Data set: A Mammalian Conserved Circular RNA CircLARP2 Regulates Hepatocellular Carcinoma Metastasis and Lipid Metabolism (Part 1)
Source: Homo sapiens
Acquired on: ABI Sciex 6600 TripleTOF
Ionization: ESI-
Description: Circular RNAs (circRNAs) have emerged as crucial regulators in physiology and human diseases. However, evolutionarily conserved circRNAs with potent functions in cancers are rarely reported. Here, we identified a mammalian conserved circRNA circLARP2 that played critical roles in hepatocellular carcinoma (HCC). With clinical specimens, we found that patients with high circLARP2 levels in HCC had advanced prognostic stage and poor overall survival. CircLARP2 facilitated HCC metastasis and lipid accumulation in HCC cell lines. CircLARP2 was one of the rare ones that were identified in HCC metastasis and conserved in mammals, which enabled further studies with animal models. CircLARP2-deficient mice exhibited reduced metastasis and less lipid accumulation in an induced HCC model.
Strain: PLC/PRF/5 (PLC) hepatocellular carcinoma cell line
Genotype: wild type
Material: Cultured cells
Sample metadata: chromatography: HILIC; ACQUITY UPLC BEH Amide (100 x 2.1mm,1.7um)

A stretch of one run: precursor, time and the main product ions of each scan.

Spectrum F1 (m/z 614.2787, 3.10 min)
#m/z|abundance
92.9261|75.0
94.9265|50.0
271.0539|25.0
281.2529|50.0
358.1298|75.0
446.1842|25.0
504.2902|25.0
506.3338|100.0
506.3591|25.0
507.3239|25.0
576.3550|25.0
579.1853|50.0

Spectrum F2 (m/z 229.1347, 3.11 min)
#m/z|abundance
221.8324|50.0
222.0459|50.0
222.8423|50.0
223.1822|50.0
224.7868|50.0
224.9617|100.0
225.2378|50.0
226.1202|50.0
226.9810|50.0
227.0064|50.0
227.1292|50.0

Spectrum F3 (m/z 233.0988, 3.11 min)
#m/z|abundance
41.9952|25.0
61.0265|25.0
81.0378|100.0
83.0474|100.0
116.0694|25.0
172.0400|25.0
196.9007|25.0
197.0880|25.0

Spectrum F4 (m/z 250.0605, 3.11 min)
#m/z|abundance
82.0465|100.0
233.1552|50.0

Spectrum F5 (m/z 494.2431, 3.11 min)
#m/z|abundance
78.9603|4.9
140.0105|4.9
196.0321|4.9
214.0558|3.3
253.2138|24.4
253.2316|6.6
269.2456|8.2
281.2458|100.0
282.2483|3.3
282.2671|3.3
434.9153|3.3
436.2760|50.8
478.2834|3.3
478.3018|3.3

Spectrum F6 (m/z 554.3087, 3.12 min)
#m/z|abundance
59.0084|9.3
94.9265|18.5
212.8344|9.3
224.0690|18.5
255.2301|37.0
256.2300|9.3
279.2300|85.3
281.2223|9.3
281.2435|89.2
329.2498|9.3
357.2555|9.3
357.2794|27.8
478.2803|37.0
480.3107|87.9
481.3028|18.5
504.3028|100.0
536.2469|27.8
554.3058|18.5

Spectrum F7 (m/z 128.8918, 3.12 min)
#m/z|abundance
80.9695|100.0

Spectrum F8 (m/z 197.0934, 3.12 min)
#m/z|abundance
116.0709|100.0
162.8282|33.3

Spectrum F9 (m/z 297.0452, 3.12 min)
#m/z|abundance
150.0160|33.3
163.0326|66.7
164.0317|33.3
165.0392|66.7
165.0482|33.3
192.0257|33.3
207.0484|66.7
235.0300|100.0

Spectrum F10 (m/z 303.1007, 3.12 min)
#m/z|abundance
41.9961|33.3
42.9991|66.7
74.0280|100.0
92.9248|33.3
99.0543|33.3
124.0717|33.3
130.0873|33.3
164.0677|33.3
215.0685|66.7
235.0149|33.3
267.0666|33.3

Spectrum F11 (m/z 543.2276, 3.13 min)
#m/z|abundance
140.0138|20.0
140.9765|20.0
159.9577|40.0
170.0260|20.0
196.0479|40.0
197.9708|20.0
203.9424|20.0
235.1269|20.0
235.9269|20.0
240.2393|20.0
247.9335|20.0
267.2366|20.0
268.2413|40.0
303.9774|20.0
437.2687|80.0
437.2922|80.0
493.3473|80.0
499.2103|100.0

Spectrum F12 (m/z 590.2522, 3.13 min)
#m/z|abundance
94.9211|100.0
94.9813|33.3
268.2321|33.3
315.9977|33.3
437.1424|33.3
437.2775|66.7
493.3192|66.7
493.3348|33.3
499.2009|100.0
501.1335|33.3
546.3125|33.3
546.3355|33.3
554.2232|66.7

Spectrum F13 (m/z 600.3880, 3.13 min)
#m/z|abundance
92.9261|20.0
152.9994|20.0
196.0302|20.0
256.0075|20.0
499.2009|20.0
564.2416|20.0
590.1767|20.0
600.3792|100.0

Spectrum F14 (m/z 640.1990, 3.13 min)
#m/z|abundance
92.9248|50.0
92.9329|50.0
144.8669|50.0
284.0334|100.0
524.2625|50.0
542.4865|50.0
582.2397|50.0
600.3585|100.0
600.3929|100.0

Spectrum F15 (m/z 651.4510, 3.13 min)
#m/z|abundance
600.3723|66.7
651.4438|100.0

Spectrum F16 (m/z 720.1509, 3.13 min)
#m/z|abundance
92.9288|100.0
94.9238|20.0
150.8829|20.0
224.8037|20.0
651.3183|20.0
651.4258|40.0

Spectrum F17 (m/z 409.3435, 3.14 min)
#m/z|abundance
72.9415|33.3
125.9444|33.3
140.9782|66.6
142.9705|33.3
144.9667|66.6
145.0987|100.0
195.9751|33.3
196.0479|33.3
229.0923|33.3

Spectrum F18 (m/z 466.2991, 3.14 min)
#m/z|abundance
127.0474|20.0
140.9832|40.0
145.0953|40.0
168.0384|20.0
193.9817|20.0
197.9708|20.0
199.0716|20.0
224.9449|20.0
241.2204|100.0
242.0854|20.0
269.2503|80.0
270.1433|40.0
271.1489|20.0
347.0722|20.0
396.1629|20.0
409.3456|80.0
466.3012|40.0

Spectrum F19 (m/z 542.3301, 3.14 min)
#m/z|abundance
140.9732|10.0
224.0669|20.1
255.2347|50.2
256.2256|10.0
257.2320|10.0
301.9792|10.0
478.2928|20.1
480.3016|100.0
481.2968|10.0
481.3183|10.0
482.3053|30.2
492.2899|20.1
492.3367|80.4
493.3442|20.1
496.2761|10.0
499.1852|10.0
499.2040|10.0

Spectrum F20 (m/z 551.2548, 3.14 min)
#m/z|abundance
142.9705|13.4
189.0658|26.8
255.2145|13.4
267.2366|13.4
355.9899|13.4
357.9784|13.4
465.2125|13.4
478.2867|13.4
480.2985|40.1
480.3385|13.4
489.2362|13.4
492.2930|13.4
492.3523|40.1
507.2260|100.0
508.2011|13.4

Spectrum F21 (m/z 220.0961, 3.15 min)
#m/z|abundance
41.9989|25.0
43.0213|75.0
46.9946|25.0
79.9599|75.0
79.9637|100.0
119.0356|50.0
162.0527|25.0

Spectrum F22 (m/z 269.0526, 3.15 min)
#m/z|abundance
74.0232|25.0
76.9666|25.0
78.9616|25.0
83.0512|25.0
92.9329|100.0
94.9238|100.0
94.9800|25.0
153.1020|25.0
173.0626|50.0
189.0233|50.0
220.0947|25.0
233.0201|100.0

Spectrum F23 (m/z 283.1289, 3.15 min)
#m/z|abundance
92.9275|100.0
99.0068|33.3
120.9781|33.3
197.0881|33.3
233.0244|100.0

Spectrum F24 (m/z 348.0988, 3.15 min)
#m/z|abundance
150.0384|33.3
155.0625|33.3
178.0746|33.3
183.0554|33.3
227.0721|33.3
236.0694|66.7
262.0592|33.3
263.0838|100.0
286.0880|33.3

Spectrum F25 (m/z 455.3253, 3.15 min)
#m/z|abundance
145.0970|66.7
167.0418|33.3
203.9444|33.3
205.9459|33.3
224.9491|33.3
237.9146|33.3
455.3189|100.0

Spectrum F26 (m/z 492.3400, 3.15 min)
#m/z|abundance
94.9279|40.0
197.9689|20.0
199.9628|20.0
210.8405|20.0
248.9723|20.0
295.2630|40.0
455.3399|20.0
474.1257|20.0
492.3460|100.0

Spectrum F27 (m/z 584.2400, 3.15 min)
#m/z|abundance
191.1796|6.6
196.0282|6.6
196.0400|6.6
214.0436|6.6
224.0648|6.6
253.2183|44.0
255.9895|6.6
283.2242|6.6
327.2285|26.3
329.2499|13.1
331.2544|6.6
478.2990|100.0
478.3327|6.6
524.2722|47.9
524.2979|32.7
525.2893|13.1
526.3043|32.9
584.2317|32.9

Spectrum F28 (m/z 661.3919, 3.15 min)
#m/z|abundance
94.9238|10.1
196.0420|10.1
253.2206|10.1
327.2260|20.2
327.2489|20.2
478.3051|40.5
524.2850|40.5
526.2591|10.1
526.2946|30.4
584.2317|20.2
584.2555|10.1
617.3403|40.5
617.3717|71.6
661.4016|100.0

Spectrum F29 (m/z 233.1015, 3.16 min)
#m/z|abundance
74.0268|50.0
81.0327|50.0
83.0487|100.0
196.9087|25.0
214.9038|25.0

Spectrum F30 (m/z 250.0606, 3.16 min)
#m/z|abundance
82.0376|100.0
189.9886|50.0
233.1532|50.0

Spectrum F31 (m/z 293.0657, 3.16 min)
#m/z|abundance
96.9594|15.6
125.0503|100.0
130.0825|15.6
141.0983|15.6
258.9183|15.6
265.0612|15.6

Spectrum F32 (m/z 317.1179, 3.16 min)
#m/z|abundance
41.9998|100.0
74.0232|100.0
95.0649|33.3
97.0424|66.7
109.0386|33.3
111.0565|33.3
138.0918|33.3
207.1111|66.7
228.0705|33.3
239.0973|33.3
239.1690|33.3
271.1258|33.3

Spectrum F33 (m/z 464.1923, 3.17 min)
#m/z|abundance
88.0373|11.6
89.9661|11.6
140.9732|23.2
141.0650|11.6
157.0566|11.6
193.9778|11.6
195.9712|11.6
224.0712|23.2
227.1950|34.8
227.2034|66.0
238.1141|23.2
255.2325|100.0
267.2229|23.2
270.1526|76.8
271.1328|23.2
396.1798|23.2
398.1932|34.8
452.2868|23.2

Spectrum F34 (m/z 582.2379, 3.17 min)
#m/z|abundance
107.0813|3.7
121.1019|3.7
152.9960|3.7
191.1738|3.7
196.0421|18.3
214.0395|7.3
214.0498|11.0
229.1817|3.7
249.1786|7.3
283.2337|58.9
300.0046|3.7
326.2102|3.7
327.2363|100.0
328.2207|3.7
524.2787|55.5
524.3173|7.2
525.2766|11.0
582.2332|19.0

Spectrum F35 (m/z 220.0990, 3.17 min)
#m/z|abundance
43.0222|20.0
46.9946|40.0
79.9612|80.0
80.9657|20.0
122.0081|20.0
220.1010|100.0

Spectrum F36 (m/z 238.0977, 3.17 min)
#m/z|abundance
45.0200|33.3
74.0256|100.0
79.9586|33.3
88.0387|100.0
88.0466|33.3
92.0599|66.7
116.0695|33.3
116.9355|66.7
153.1021|33.3
180.0376|33.3
185.0876|33.3
194.8987|33.3
202.1005|33.3

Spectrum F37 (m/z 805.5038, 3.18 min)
#m/z|abundance
136.9614|2.4
196.0342|7.1
205.1945|2.4
214.0395|2.4
259.2394|4.7
259.2485|2.4
303.2356|55.5
304.2152|2.4
304.2348|4.7
418.2349|2.4
419.2442|4.7
500.2502|2.4
500.2690|4.7
500.2848|4.7
719.4514|7.1
719.4852|4.7
747.4927|2.4
805.4986|100.0

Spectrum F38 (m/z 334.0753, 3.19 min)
#m/z|abundance
89.0236|12.0
100.0076|12.0
133.0189|12.0
150.0470|36.1
164.0353|12.0
164.0569|100.0
185.0456|12.0
236.0220|12.0
296.0966|48.1
298.1093|12.0

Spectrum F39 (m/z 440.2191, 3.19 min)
#m/z|abundance
90.9081|9.4
92.9207|9.4
106.9388|18.8
117.9145|18.8
142.9722|9.4
159.9667|64.1
160.9617|9.4
161.9544|9.4
186.1098|9.4
191.9342|28.2
200.9774|9.4
203.9565|100.0
204.9530|9.4
205.9601|9.4
207.9329|9.4
235.9313|9.4
247.9336|18.8
266.1123|18.8

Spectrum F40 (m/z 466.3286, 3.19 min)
#m/z|abundance
78.9654|17.8
140.0122|8.9
142.9689|8.9
142.9773|8.9
152.9943|8.9
168.0476|17.8
195.9810|8.9
197.9788|26.7
224.1090|8.9
241.2095|17.8
269.2573|35.6
270.1457|8.9
270.2496|8.9
271.1420|8.9
377.2504|26.7
396.1937|8.9
440.2032|8.9
466.3225|100.0

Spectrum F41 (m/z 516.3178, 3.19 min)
#m/z|abundance
87.9754|4.3
92.9261|4.3
142.9722|12.8
150.8864|4.3
193.9778|4.3
195.9692|12.8
195.9810|8.5
197.9669|4.3
241.2139|4.3
248.9679|4.3
266.7981|4.3
268.0941|4.3
269.2480|8.5
303.9774|4.3
377.2422|4.3
395.2573|4.3
466.3316|100.0
467.3456|8.5

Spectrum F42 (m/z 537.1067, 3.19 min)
#m/z|abundance
193.9739|20.0
281.2460|20.0
282.2460|40.0
387.1229|20.0
401.0893|20.0
402.1171|20.0
419.1003|20.0
421.0788|20.0
431.1085|40.0
431.1231|20.0
463.1026|40.0
466.0798|20.0
466.2982|20.0
466.3376|100.0
467.3426|20.0
479.2891|80.0
493.0853|20.0

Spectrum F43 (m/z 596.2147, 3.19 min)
#m/z|abundance
92.9275|66.7
92.9315|33.3
94.9279|66.7
253.9836|33.3
255.9851|33.3
261.1252|33.3
268.7963|33.3
283.2620|33.3
328.7504|33.3
356.9848|33.3
478.2837|33.3
479.2798|33.3
493.1165|33.3
536.2407|33.3
538.2469|100.0
560.2369|66.7

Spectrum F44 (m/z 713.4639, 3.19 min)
#m/z|abundance
92.9302|26.0
94.9211|13.0
322.2379|39.0
324.2589|52.0
356.2233|13.0
388.1963|13.0
390.2032|13.0
397.2432|13.0
401.8889|13.0
558.2266|13.0
560.2369|13.0
596.4059|26.0
713.4599|100.0

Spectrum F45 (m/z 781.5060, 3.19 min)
#m/z|abundance
281.2437|25.0
324.2513|25.0
358.2231|25.0
358.2390|25.0
596.4059|25.0
695.4248|25.0
695.4989|25.0
713.3735|25.0
713.3961|50.0
713.4374|50.0
713.4749|100.0
714.4548|25.0

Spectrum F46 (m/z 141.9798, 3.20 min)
#m/z|abundance
95.9327|100.0
96.9373|11.8
97.9331|80.3
139.9806|11.8

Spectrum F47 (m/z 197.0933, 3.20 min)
#m/z|abundance
41.9971|50.0
162.8372|100.0

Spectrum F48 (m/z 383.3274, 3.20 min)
#m/z|abundance
116.0725|50.0
145.0970|100.0
157.0759|50.0
207.0060|50.0
241.0851|50.0
322.0538|50.0

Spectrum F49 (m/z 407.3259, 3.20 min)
#m/z|abundance
96.0057|14.9
140.9799|29.8
145.0936|29.8
145.1055|14.9
256.1987|14.9
257.2095|14.9
276.1464|14.9
395.3188|29.8
395.3467|14.9
407.3212|100.0

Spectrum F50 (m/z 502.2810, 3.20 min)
#m/z|abundance
193.9758|16.3
196.0342|32.6
224.0691|16.3
227.2076|100.0
242.0854|32.6
305.2429|91.5
395.3244|16.3
407.3155|32.6
425.0441|16.3
452.2778|81.4
453.2824|16.3

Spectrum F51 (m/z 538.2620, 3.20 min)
#m/z|abundance
72.9944|10.3
140.0072|10.3
186.0600|10.3
196.0342|20.6
214.0436|10.3
227.1907|10.3
255.9828|10.3
270.7973|10.3
281.2460|41.3
283.2668|100.0
284.2632|10.3
305.2502|31.0
402.1171|10.3
478.2744|20.6
478.2990|51.6
480.3109|77.1
494.1155|20.6
538.2567|31.0

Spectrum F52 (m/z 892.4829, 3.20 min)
#m/z|abundance
417.2383|15.6
435.2496|7.8
470.1749|7.8
734.3242|7.8
745.4656|39.0
745.5078|15.6
745.5308|15.6
832.4962|100.0
833.4775|15.6
833.5060|15.6
854.4467|15.6
854.5165|15.6
854.5412|15.6
855.5190|15.6
856.4852|31.2
856.5140|15.6
857.5094|15.6
892.4799|64.0

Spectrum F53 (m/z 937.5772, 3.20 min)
#m/z|abundance
281.2460|3.5
521.1978|3.5
739.3628|3.5
745.4809|3.5
779.4244|7.0
795.4128|7.0
832.4880|7.0
832.5124|13.9
833.5019|7.0
854.5042|3.5
856.4811|7.0
856.5057|10.5
856.5345|7.0
892.4211|7.0
892.4505|17.4
892.5387|13.9
893.5507|7.0
937.5695|100.0

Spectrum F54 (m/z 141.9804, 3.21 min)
#m/z|abundance
42.0071|3.8
95.9327|15.1
97.9276|100.0
141.9776|3.8

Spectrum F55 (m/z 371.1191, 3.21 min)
#m/z|abundance
59.0106|100.0
125.0409|100.0

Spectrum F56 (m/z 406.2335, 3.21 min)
#m/z|abundance
130.0873|100.0
130.1002|13.4
139.0909|13.4
140.9849|13.4
167.0854|13.4
179.0773|13.4
199.1807|13.4
254.1875|13.4
256.2010|40.3
274.8730|13.4
275.1293|13.4
275.1549|13.4
345.2162|13.4
362.2475|26.8
363.0690|13.4

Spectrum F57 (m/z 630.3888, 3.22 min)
#m/z|abundance
110.0238|1.6
126.0154|1.1
164.0695|1.1
180.0715|1.1
181.0609|1.1
226.2112|1.1
281.2484|2.7
283.2408|2.7
284.2254|1.1
337.2374|1.6
465.2884|1.1
465.3005|2.7
465.3187|1.1
478.2898|2.7
536.2407|1.6
586.3769|1.6
628.3974|1.6
630.3856|100.0

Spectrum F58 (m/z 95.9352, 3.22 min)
#m/z|abundance
79.9586|100.0

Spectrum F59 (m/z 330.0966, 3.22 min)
#m/z|abundance
70.9429|33.3
74.0280|100.0
92.9288|33.3
116.0483|33.3
128.0441|33.3
158.0584|66.7
203.0785|33.3
257.9154|66.7
258.9138|100.0
258.9273|33.3

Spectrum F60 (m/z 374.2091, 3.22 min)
#m/z|abundance
41.9998|33.3
88.0373|33.3
92.9288|66.7
130.0921|66.7
158.0602|100.0
240.1740|33.3
258.9205|33.3

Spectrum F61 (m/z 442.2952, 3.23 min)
#m/z|abundance
88.0400|40.0
145.0581|20.0
158.1026|40.0
193.9758|20.0
226.2112|20.0
268.1287|20.0
284.2159|20.0
323.2299|20.0
368.2817|20.0
406.2216|60.0
406.2415|20.0
412.2763|100.0
413.2726|20.0

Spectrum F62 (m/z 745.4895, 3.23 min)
#m/z|abundance
145.0598|25.0
152.9891|25.0
158.0937|50.0
281.2390|50.0
323.2325|25.0
368.2871|25.0
412.2734|50.0
417.2498|100.0
418.2378|25.0
435.2614|50.0
463.2206|25.0
659.4662|25.0
701.4258|25.0
709.3411|25.0
745.4963|50.0

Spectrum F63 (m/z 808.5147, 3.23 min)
#m/z|abundance
78.9566|3.3
153.0012|3.3
255.2370|5.0
281.2602|3.3
303.2209|3.3
391.2337|8.3
409.2320|5.0
417.2383|8.3
695.4471|3.3
719.2252|3.3
719.4513|26.2
720.4391|5.0
720.4617|3.3
721.4653|54.6
722.4507|5.0
722.4772|5.0
806.4879|34.7
808.5203|100.0

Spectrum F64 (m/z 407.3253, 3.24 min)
#m/z|abundance
130.0873|33.3
145.1021|66.7
217.1362|33.3
407.3212|100.0

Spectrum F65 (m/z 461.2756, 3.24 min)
#m/z|abundance
106.9258|20.0
140.9682|40.0
142.9739|20.0
145.0953|20.0
164.0731|20.0
181.0930|20.0
193.9758|40.0
195.9732|20.0
200.1377|40.0
200.1516|20.0
235.1119|20.0
242.1138|20.0
329.2372|20.0
407.3212|100.0
407.3382|20.0
417.2728|20.0

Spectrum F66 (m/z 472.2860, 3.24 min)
#m/z|abundance
99.0599|16.1
130.0857|8.0
140.9749|8.0
143.0512|40.2
177.0355|100.0
186.0581|8.0
193.9758|8.0
195.9692|8.0
243.0702|8.0
260.1134|8.0
365.0959|8.0
406.1621|8.0
406.1791|8.0
461.2780|16.1

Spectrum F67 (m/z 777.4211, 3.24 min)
#m/z|abundance
241.0153|3.9
279.2278|15.7
476.2699|3.9
476.2852|3.9
581.2943|3.9
606.7969|3.9
777.4132|100.0

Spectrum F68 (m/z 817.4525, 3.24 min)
#m/z|abundance
283.2573|13.5
690.4351|13.5
730.4645|26.9
730.4987|13.5
777.3035|13.5
777.3545|13.5
777.4211|100.0
777.4838|13.5
778.4008|13.5
778.4518|13.5

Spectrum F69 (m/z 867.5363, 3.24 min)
#m/z|abundance
377.2286|20.1
437.2570|20.1
581.2739|20.1
762.4882|20.1
777.4015|60.3
777.4250|60.3
778.3969|20.1
781.4892|20.1
814.8694|20.1
817.3983|40.2
817.4224|60.3
817.4506|100.0
817.4867|60.3
818.4311|40.2
831.4424|40.2
849.5291|20.1

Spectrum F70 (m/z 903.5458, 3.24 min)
#m/z|abundance
241.0131|23.1
777.4524|11.5
817.4224|11.5
817.4546|11.5
818.4592|11.5
867.5373|100.0
868.4729|11.5
868.5350|23.1
885.5671|11.5
900.7265|11.5

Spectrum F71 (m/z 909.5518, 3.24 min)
#m/z|abundance
907.5373|6.3
909.5491|100.0

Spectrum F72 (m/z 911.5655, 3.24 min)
#m/z|abundance
907.5119|0.8
907.5458|1.6
908.6848|0.5
909.5406|22.5
911.5631|100.0

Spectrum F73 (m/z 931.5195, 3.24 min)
#m/z|abundance
909.5449|11.2
911.5588|100.0
912.5646|7.2
931.5256|3.1

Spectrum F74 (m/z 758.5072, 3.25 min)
#m/z|abundance
78.9579|2.5
152.9943|5.0
196.0381|5.0
255.2370|64.5
256.2302|5.0
256.7815|2.5
281.2484|5.0
365.1711|2.5
389.2047|5.0
391.2143|5.0
407.2078|2.5
409.2320|2.5
417.2412|21.5
433.2351|2.5
435.2467|10.0
452.2778|5.0
671.4713|100.0
672.4694|10.0
